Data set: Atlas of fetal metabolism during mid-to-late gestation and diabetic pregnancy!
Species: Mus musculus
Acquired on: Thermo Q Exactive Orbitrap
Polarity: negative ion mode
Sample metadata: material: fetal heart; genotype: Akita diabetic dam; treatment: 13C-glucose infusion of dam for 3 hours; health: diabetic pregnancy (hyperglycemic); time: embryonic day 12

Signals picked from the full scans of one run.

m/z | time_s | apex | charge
276.085 | 458 | 1.8e5 | -
395.079 | 458 | 9.0e4 | -
182.954 | 458 | 7.0e4 | -
808.170 | 458 | 5.0e4 | -
585.123 | 458 | 4.9e4 | -
328.135 | 458 | 4.7e4 | -
215.009 | 458 | 4.6e4 | -
253.056 | 458 | 4.6e4 | -
164.995 | 458 | 4.5e4 | -
358.081 | 458 | 4.3e4 | -
125.034 | 458 | 4.1e4 | -
195.030 | 458 | 3.2e4 | -
256.060 | 458 | 3.2e4 | -
102.063 | 458 | 3.1e4 | -
113.034 | 461 | 2.0e5 | -
912.130 | 461 | 1.7e5 | 1
73.568 | 461 | 1.5e5 | -
361.092 | 461 | 1.3e5 | 1
279.077 | 461 | 1.2e5 | -
311.109 | 461 | 9.8e4 | -
191.055 | 461 | 9.6e4 | -
771.061 | 461 | 7.9e4 | -
241.011 | 461 | 7.1e4 | -
396.018 | 461 | 6.8e4 | -
121.040 | 461 | 6.5e4 | -
167.043 | 461 | 6.4e4 | -
397.122 | 461 | 6.0e4 | -
155.064 | 461 | 5.6e4 | -
188.103 | 461 | 4.7e4 | -
73.567 | 461 | 4.4e4 | -
896.074 | 461 | 4.4e4 | -
273.075 | 461 | 4.2e4 | -
255.009 | 461 | 3.4e4 | -
596.084 | 461 | 3.4e4 | -
73.679 | 461 | 3.1e4 | -
182.978 | 461 | 2.6e4 | -
93.033 | 461 | 2.5e4 | -
94.990 | 461 | 2.0e4 | -
466.123 | 464 | 2.6e5 | -
320.065 | 464 | 2.5e5 | 1
521.032 | 464 | 1.9e5 | -
266.088 | 464 | 1.8e5 | -
236.077 | 464 | 1.4e5 | 1
391.102 | 464 | 1.1e5 | -
646.047 | 464 | 9.4e4 | -
343.081 | 464 | 8.7e4 | -
321.130 | 464 | 8.6e4 | -
292.058 | 464 | 7.2e4 | -
116.034 | 464 | 5.4e4 | -
376.101 | 464 | 5.4e4 | -
411.983 | 464 | 4.8e4 | -
523.028 | 464 | 4.4e4 | -
165.011 | 464 | 3.8e4 | -
367.113 | 464 | 3.5e4 | -
460.109 | 464 | 3.1e4 | -
111.019 | 464 | 3.1e4 | -
241.217 | 464 | 3.0e4 | -
299.024 | 467 | 2.8e5 | -
341.108 | 467 | 2.7e5 | 1
264.109 | 467 | 1.9e5 | -
471.104 | 467 | 1.4e5 | -
569.186 | 467 | 1.3e5 | -
221.076 | 467 | 1.2e5 | -
196.028 | 467 | 1.1e5 | -
418.113 | 467 | 9.2e4 | -
399.094 | 467 | 8.7e4 | -
272.108 | 467 | 8.4e4 | -
203.055 | 467 | 6.9e4 | -
267.091 | 467 | 6.6e4 | -
242.097 | 467 | 5.7e4 | -
299.119 | 467 | 5.0e4 | -
268.095 | 467 | 4.0e4 | -
418.000 | 467 | 3.2e4 | -
316.034 | 467 | 3.1e4 | -
269.098 | 467 | 3.1e4 | -
444.171 | 470 | 1.9e5 | -
661.103 | 470 | 1.7e5 | -
377.001 | 470 | 1.2e5 | -
536.089 | 470 | 1.2e5 | -
667.121 | 470 | 8.8e4 | -
786.118 | 470 | 8.7e4 | -
236.023 | 470 | 4.5e4 | -
201.040 | 470 | 2.5e4 | -
433.056 | 473 | 1.7e5 | -
414.084 | 473 | 1.0e5 | -
439.076 | 473 | 7.4e4 | -
286.027 | 473 | 5.1e4 | -
180.029 | 473 | 5.0e4 | -
482.117 | 473 | 3.3e4 | -
199.037 | 473 | 3.2e4 | -
182.946 | 473 | 3.0e4 | -
573.126 | 477 | 2.5e5 | 1
145.049 | 477 | 2.5e5 | -
579.147 | 477 | 2.3e5 | 1
432.087 | 477 | 1.5e5 | -
130.040 | 477 | 1.5e5 | -
293.042 | 477 | 1.4e5 | -
131.000 | 477 | 1.4e5 | -
308.042 | 477 | 8.8e4 | -
339.062 | 477 | 8.6e4 | -
